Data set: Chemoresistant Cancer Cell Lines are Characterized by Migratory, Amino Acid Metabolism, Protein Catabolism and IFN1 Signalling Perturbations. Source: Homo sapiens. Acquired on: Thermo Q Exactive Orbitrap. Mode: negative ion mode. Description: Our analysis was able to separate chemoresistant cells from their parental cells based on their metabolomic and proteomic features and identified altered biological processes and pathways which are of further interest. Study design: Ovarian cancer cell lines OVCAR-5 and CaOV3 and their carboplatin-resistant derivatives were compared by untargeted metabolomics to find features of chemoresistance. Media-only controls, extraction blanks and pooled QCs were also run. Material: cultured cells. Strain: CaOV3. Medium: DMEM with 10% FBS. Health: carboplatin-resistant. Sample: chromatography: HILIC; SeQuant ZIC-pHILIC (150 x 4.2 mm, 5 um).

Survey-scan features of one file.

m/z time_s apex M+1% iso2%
229.0326 766 9.6e6 10 -
145.0314 767 5.1e6 - -
202.0482 769 3.1e7 - -
145.0383 769 9.5e6 - -
145.0659 769 6.9e6 - -
242.0407 770 2.1e7 11 -
308.0123 770 1.9e7 13 -
348.0046 770 1.3e7 14 -
427.4174 770 9.9e6 - -
519.9401 770 9.2e6 - -
453.9689 770 8.8e6 13 11
180.0663 770 1.1e8 10 1
413.9763 770 1.5e7 12 -
374.4358 771 9.5e6 6 -
407.4218 772 1.1e7 - -
460.4040 772 8.2e6 - -
354.4399 773 1.0e7 6 -
100.9854 774 5.2e7 - -
89.0242 777 2.5e7 - -
100.9853 781 6.1e7 - -
100.9854 798 6.5e7 - -
89.0242 799 1.8e7 - -
164.0384 799 5.0e6 - -
100.9854 807 6.3e7 - -
135.0297 808 2.3e7 5 -
89.0242 808 1.9e7 - -
179.0558 814 2.7e7 7 2
100.9854 818 6.1e7 - -
89.0242 823 1.4e7 - -
308.0983 823 1.3e7 - -
89.0243 828 1.1e7 - -
318.0953 829 1.2e7 - -
89.0242 832 1.2e7 - -
181.0715 837 2.9e7 - -
206.9495 838 4.1e7 - -
89.0242 838 1.1e7 - -
162.9598 840 8.9e7 - -
431.8673 841 9.8e6 - -
440.8864 843 1.5e7 - -
336.8949 845 9.1e6 - -
335.8990 845 5.1e6 - -
453.8492 846 7.5e6 - -
122.9673 847 4.7e7 2 -
378.8852 847 2.4e7 - -
389.8763 848 1.3e7 - -
462.8676 848 1.1e7 9 -
685.7760 848 9.3e6 - -
314.8996 848 7.8e6 9 -
537.8314 848 4.7e6 13 -
228.9314 849 1.7e8 - -
294.9030 849 1.4e8 4 -
100.9854 849 7.7e7 - -
144.9752 849 7.6e7 - -
367.8810 849 6.7e7 - -
166.9571 849 4.6e7 - -
440.8595 849 3.9e7 6 -
930.6881 849 1.7e7 12 -
559.8128 849 1.2e7 - -
401.3688 849 6.8e6 - -
145.9833 849 6.4e6 - -
400.8670 850 1.8e8 - -
188.9390 850 1.3e8 - -
334.8956 850 1.2e8 - -
347.8852 850 8.4e7 6 -
824.7236 850 3.8e7 - -
546.8208 850 1.5e7 9 -
665.7770 850 1.0e7 - -
1014.6701 850 7.9e6 - -
791.7404 850 5.4e6 - -
506.8311 851 4.7e7 7 -
184.9676 851 4.4e7 3 2
268.9240 851 1.8e7 2 -
348.3869 851 8.0e6 59 -
526.8382 851 8.0e6 - -
632.7944 851 7.9e6 - -
771.7409 851 6.1e6 - -
368.3829 851 6.0e6 - -
612.7952 852 5.1e7 - -
312.9138 852 3.7e7 5 -
272.9213 852 2.4e7 - -
738.7574 852 7.6e6 14 -
654.7866 852 7.4e6 - -
473.8586 852 6.8e6 10 -
621.8138 852 5.3e6 - -
484.8493 853 3.1e7 - -
718.7593 853 1.7e7 - -
140.9779 853 1.4e7 - -
579.8117 853 1.0e7 - -
568.8316 853 8.4e6 - -
601.8044 853 5.7e6 - -
515.8495 853 5.4e6 - -
356.9034 854 1.6e7 - -
844.7243 854 4.8e6 24 -
401.8701 856 9.2e6 - -
590.8135 856 8.0e6 - -
908.7059 856 6.3e6 - -
1036.6518 856 5.0e6 - -
802.7411 858 5.1e6 - -
271.9374 859 6.5e6 - -
205.9656 860 6.0e6 - -
89.0245 861 1.1e7 - -
125.8996 862 1.1e7 - -
130.0619 862 9.4e6 5 -
258.0081 863 5.7e6 - -
123.9018 864 1.8e7 - -
223.7979 864 7.3e6 - -
221.8002 864 5.4e6 - -
132.8677 865 2.5e7 - -
89.0242 866 1.7e7 4 -
188.0562 866 5.3e6 - -
134.8652 866 2.6e7 - -
136.8627 866 9.8e6 - -
201.0378 866 5.5e6 - -
179.0559 867 6.1e7 7 2
161.0453 867 1.1e7 10 -
141.0167 867 1.0e7 5 -
119.0347 867 9.6e6 5 -
113.0242 867 7.2e6 9 -
101.0242 867 6.3e6 - -
112.9854 867 5.9e6 - -
143.0348 867 4.9e6 - -
154.0620 868 6.2e6 - -
298.1140 874 6.2e6 13 -
285.9895 874 5.3e6 - -
351.9609 874 4.9e6 - -
245.9969 875 7.2e6 8 -
180.0252 875 5.9e6 - -
158.0433 875 5.8e6 - -
118.0508 876 5.0e7 5 -
202.0331 876 5.4e6 - -
176.0093 876 5.6e6 - -
152.5345 879 1.1e7 16 -
350.0401 879 1.0e7 14 -
233.9969 879 6.7e6 - -
299.9687 879 4.7e6 - -
306.0762 880 5.4e7 12 4
372.0221 880 6.4e6 19 -
328.0581 881 2.2e7 13 4
92.9277 882 1.7e7 - -
88.0402 882 8.8e6 - -
100.9854 883 2.9e7 - -
386.0165 883 5.1e6 15 38
170.8330 884 1.5e7 - -
172.8304 884 9.8e6 - -
168.8360 884 9.5e6 - -
354.8588 884 5.3e6 - -
458.8259 885 7.9e6 - -
564.7898 885 4.9e6 - -
286.8902 886 2.0e7 - -
352.8617 887 1.5e7 9 -
392.8542 887 8.3e6 - -
248.8945 889 8.7e6 - -
288.8870 889 7.3e6 - -
516.7842 889 5.5e6 - -
94.9248 893 2.7e7 - -
215.0326 899 2.1e8 7 33
225.0022 900 5.4e6 - -
145.0617 901 6.6e7 6 -
174.0406 901 4.9e7 - -
167.0435 901 8.8e6 - -
273.0077 901 4.7e6 - -
203.0203 902 1.1e7 7 35
208.0200 907 6.0e6 - -
146.0457 908 8.6e7 6 1
168.0276 908 2.0e7 5 -
204.0042 908 1.3e7 6 33
131.0348 908 1.1e7 6 -
225.9862 908 8.8e6 6 30
273.9918 909 6.5e6 - -
331.9503 909 5.1e6 - -
94.9248 911 3.3e7 - -
160.0613 913 4.8e6 - -
180.9260 915 3.8e7 - -
94.9248 915 3.8e7 - -
246.8977 915 2.7e7 3 -
410.8202 915 9.5e6 16 70
468.7788 915 5.9e6 33 101
92.9277 916 5.5e7 - -
238.8846 916 2.4e7 - -
182.9230 916 1.2e7 - -
462.7632 916 4.7e6 21 54
240.8816 917 1.5e7 - -
404.8041 917 7.1e6 - -
528.7343 917 5.0e6 18 -
140.9335 918 1.6e7 - -
306.8532 918 1.2e7 - -
344.8485 918 1.1e7 - -
362.8147 918 9.4e6 12 107
346.8456 918 6.1e6 - -
120.9486 918 5.9e6 - -
142.9305 918 5.6e6 - -
304.8562 919 1.9e7 - -
118.9515 919 1.7e7 - -
158.9440 919 1.4e7 - -
298.8401 919 1.2e7 - -
422.7701 919 8.5e6 20 -
402.8073 919 6.3e6 - -
420.7734 919 6.0e6 34 -
132.8676 919 4.8e6 - -
134.8651 919 5.2e6 - -
296.8430 920 1.2e7 - -
160.9411 920 4.7e6 - -
356.7987 921 6.8e6 - -
480.7288 921 5.8e6 21 53
354.8015 921 5.2e6 - -
94.9248 922 5.7e7 - -
316.8060 922 1.3e7 - -
314.8091 922 9.3e6 - -
132.0300 922 5.9e6 - -
318.8031 922 5.8e6 - -
92.9277 923 9.0e7 - -
132.9203 923 2.6e7 - -
432.7232 923 6.5e6 28 74
492.6790 923 5.5e6 - -
490.6823 923 5.1e6 - -
376.7616 923 5.1e6 - -
374.7646 924 7.2e6 - -
96.9218 925 1.2e7 - -
366.7514 925 7.1e6 - -
368.7482 925 5.3e6 - -
94.9248 926 6.7e7 - -
560.5899 926 6.3e6 21 76
442.6758 926 5.8e6 - -
92.9277 927 9.5e7 - -
150.8863 927 4.8e7 - -
268.8005 927 3.9e7 - -
210.8420 927 3.0e7 - -
154.8805 927 1.5e7 - -
326.7590 927 1.4e7 - -
310.7901 927 9.5e6 - -
272.7947 927 8.2e6 - -
324.7619 927 7.3e6 - -
502.6316 927 7.2e6 19 78
216.8807 927 6.3e6 - -
500.6342 927 5.9e6 22 -
152.8834 928 4.5e7 - -
270.7976 928 2.4e7 - -
266.8035 928 2.3e7 - -
328.7561 928 1.1e7 - -
306.7960 928 9.2e6 - -
386.7145 928 8.2e6 - -
384.7174 928 8.0e6 - -
444.6731 928 6.6e6 - -
212.8867 929 2.0e7 - -
214.8838 929 1.9e7 - -
212.8391 929 1.5e7 - -
308.7930 929 1.4e7 - -
208.8449 929 2.2e7 - -
134.9174 932 2.0e7 - -
96.9696 934 3.4e7 - -
194.8729 934 6.7e6 - -
334.8426 934 6.7e6 - -
250.8344 935 3.3e7 - -
248.8374 935 2.4e7 - -
190.8789 935 2.1e7 - -
192.8758 935 2.0e7 - -
252.8315 935 1.7e7 - -
89.0242 935 1.2e7 - -
332.8456 935 5.6e6 - -
256.8505 936 2.4e7 - -
258.8475 936 2.3e7 - -
260.8445 936 7.1e6 - -
198.8920 937 3.9e7 1 61
98.9666 937 1.4e7 - -
422.7699 937 6.8e6 17 45
420.7733 937 5.4e6 31 -
480.7285 937 5.2e6 25 69
238.8845 938 2.2e7 - -
89.0242 938 1.5e7 - -
240.8815 938 1.4e7 - -
306.8532 938 1.0e7 - -
364.8114 938 7.2e6 - -
362.8147 938 6.6e6 - -
402.8070 938 5.5e6 - -
404.8041 938 5.3e6 - -
304.8561 939 1.4e7 - -
468.7787 939 5.9e6 26 88
346.8455 939 5.4e6 - -
181.9657 939 5.1e6 - -
180.9259 940 4.2e7 - -
134.8651 940 3.2e7 - -
246.8976 940 3.2e7 - -
132.8676 940 2.8e7 - -
182.9229 940 1.4e7 - -
136.8626 940 1.3e7 - -
410.8202 940 1.0e7 20 67
344.8485 940 7.9e6 - -
498.8177 940 5.8e6 - -
516.7837 940 5.3e6 - -
170.8330 940 5.0e6 - -
286.8901 940 2.5e7 - -
352.8616 940 2.1e7 11 27
458.8259 940 1.1e7 9 27
392.8541 940 1.0e7 5 39
248.8944 940 9.4e6 - -
288.8870 940 7.5e6 - -
564.7896 940 5.7e6 - -
124.0071 943 6.4e7 2 5
100.9853 943 6.2e7 2 -
269.9639 943 6.4e6 - -
335.9353 943 5.9e6 - -
117.0191 944 2.1e7 5 -
104.0351 944 1.2e7 - -
718.7592 944 1.1e7 11 -
89.0244 944 1.0e7 - -
147.0297 944 5.7e6 - -
612.7952 945 3.7e7 9 -
824.7237 945 2.4e7 11 -
930.6881 945 1.1e7 - -
219.9812 945 9.8e6 - -
568.8318 945 6.3e6 - -
590.8132 945 5.8e6 - -
197.9993 945 5.7e6 - -
314.8995 945 5.4e6 - -
285.9530 946 5.7e6 - -
114.0170 946 5.3e6 - -
484.8493 947 2.3e7 - -
908.7060 948 4.9e6 30 -
473.8585 948 4.8e6 - -
268.9239 949 1.5e7 - -
188.0174 949 5.4e6 - -
295.9061 949 4.9e6 - -
334.8955 950 9.3e7 - -
367.8810 950 4.3e7 - -
506.8310 950 3.5e7 - -
312.9137 950 3.3e7 - -
104.0351 950 2.1e7 3 -
546.8210 950 1.4e7 7 -
1014.6698 950 5.1e6 - -
462.8676 950 8.7e6 - -
162.9598 951 8.8e7 - -
440.8594 951 3.1e7 - -
378.8852 951 2.0e7 6 -
389.8763 951 8.8e6 - -
294.9030 952 1.1e8 - -
100.9854 952 6.7e7 - -
665.7768 952 5.8e6 - -
440.8863 953 1.2e7 - -
400.8669 954 1.3e8 - -
347.8852 954 5.8e7 - -
685.7763 954 5.2e6 - -
401.3687 954 4.8e6 - -
100.9853 955 6.4e7 - -
144.9752 955 5.6e7 - -
166.9571 955 4.0e7 4 -
356.9034 955 1.4e7 7 -
125.8996 955 1.2e7 - -
336.8950 955 7.1e6 - -
272.9213 956 2.2e7 4 2
431.8673 956 6.9e6 - -
228.9314 957 1.5e8 - -
188.9390 957 1.1e8 - -
184.9676 957 4.1e7 - -
140.9779 957 1.3e7 - -
559.8129 957 7.1e6 15 -
348.3869 957 5.9e6 53 -
401.8701 958 7.1e6 - -
579.8124 958 5.7e6 - -
145.9833 958 5.2e6 - -
100.9853 959 6.5e7 - -
122.9673 959 4.4e7 - -
206.9495 959 3.9e7 - -
100.9853 964 6.0e7 - -
123.9018 966 2.0e7 - -
89.0242 966 9.6e6 - -
224.9155 981 5.5e6 - -
158.9438 981 4.7e6 - -
145.0140 982 1.6e7 7 1
221.8001 983 7.4e6 - -
89.0242 984 9.3e6 - -
416.8410 988 1.0e7 7 7
310.8771 990 1.5e7 4 8
350.8695 990 9.1e6 5 10
244.9053 991 1.8e7 3 8
432.8147 991 5.3e6 7 15
288.8953 991 4.8e6 5 -
204.9129 995 3.5e7 3 7
326.8508 995 9.1e6 5 17
214.8323 997 6.5e6 - -
212.8344 997 5.8e6 - -
138.9412 998 1.3e7 - -
133.0140 999 2.6e8 5 1
182.9310 999 1.5e7 3 7
260.8793 999 1.2e7 3 15
200.9416 999 7.7e6 3 7
304.8691 999 5.5e6 5 14
115.0034 1000 1.7e7 5 -
342.8247 1000 6.9e6 5 24
95.9855 1000 5.4e6 - -
89.0242 1001 9.2e6 - -
565.0466 1001 6.8e6 18 4
220.8868 1005 3.4e7 3 14
320.8430 1006 9.7e6 - -
276.8531 1006 8.7e6 3 23
420.7991 1009 6.9e6 - -
358.7986 1009 6.8e6 6 33
95.9855 1012 8.8e6 - -
89.0242 1013 8.3e6 - -
221.0598 1016 8.3e6 8 5
160.9491 1024 7.1e7 - -
